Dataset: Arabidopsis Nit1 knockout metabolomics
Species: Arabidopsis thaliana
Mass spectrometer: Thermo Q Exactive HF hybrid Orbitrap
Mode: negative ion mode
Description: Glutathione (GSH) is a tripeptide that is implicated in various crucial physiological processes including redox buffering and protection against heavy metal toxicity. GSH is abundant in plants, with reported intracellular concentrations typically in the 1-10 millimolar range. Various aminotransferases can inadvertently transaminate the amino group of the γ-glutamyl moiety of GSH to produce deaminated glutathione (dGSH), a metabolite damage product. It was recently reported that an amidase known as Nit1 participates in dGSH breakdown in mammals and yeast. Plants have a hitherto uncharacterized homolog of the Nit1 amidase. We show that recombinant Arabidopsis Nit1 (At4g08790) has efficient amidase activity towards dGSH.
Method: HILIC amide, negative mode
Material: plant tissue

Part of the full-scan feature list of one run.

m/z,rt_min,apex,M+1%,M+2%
169.7925,5.96,3.9e5,-,-
383.0625,5.96,3.9e5,-,-
513.0889,5.96,3.7e5,-,-
148.0154,5.96,2.9e5,-,-
119.0489,5.96,2.9e5,-,-
227.1859,5.96,2.9e5,-,-
175.0240,5.97,6.5e5,-,-
402.0675,5.97,2.5e5,-,-
259.0128,5.98,1.2e6,-,-
817.1447,5.98,9.0e5,37,-
119.2659,5.98,8.6e5,-,-
119.2686,5.98,4.3e5,-,-
95.9502,5.98,4.3e5,-,-
331.5698,5.98,4.2e5,-,-
340.7890,5.98,2.7e5,-,-
355.0668,5.98,2.6e5,-,-
224.8656,5.99,6.1e5,-,-
338.9692,5.99,2.8e5,-,-
241.0022,6.00,2.7e6,-,-
98.9546,6.00,1.5e6,-,-
285.0009,6.00,9.9e5,-,-
320.9590,6.00,7.8e5,-,-
176.9161,6.00,7.5e5,-,-
337.3614,6.00,3.0e5,-,-
317.9960,6.00,2.5e5,-,-
527.0106,6.01,2.8e6,23,-
111.7632,6.01,2.2e6,-,-
787.1347,6.01,1.3e6,29,-
379.9423,6.01,1.1e6,-,-
111.7657,6.01,1.1e6,-,-
545.0216,6.01,1.0e6,-,-
196.9226,6.01,7.0e5,-,-
223.0441,6.01,4.5e5,-,-
815.1593,6.01,4.0e5,-,-
97.9582,6.01,3.5e5,-,-
112.0141,6.01,3.4e5,-,-
95.9512,6.01,3.0e5,-,-
372.0430,6.02,1.7e6,14,-
895.1173,6.02,7.3e5,-,-
205.0436,6.02,3.6e5,-,-
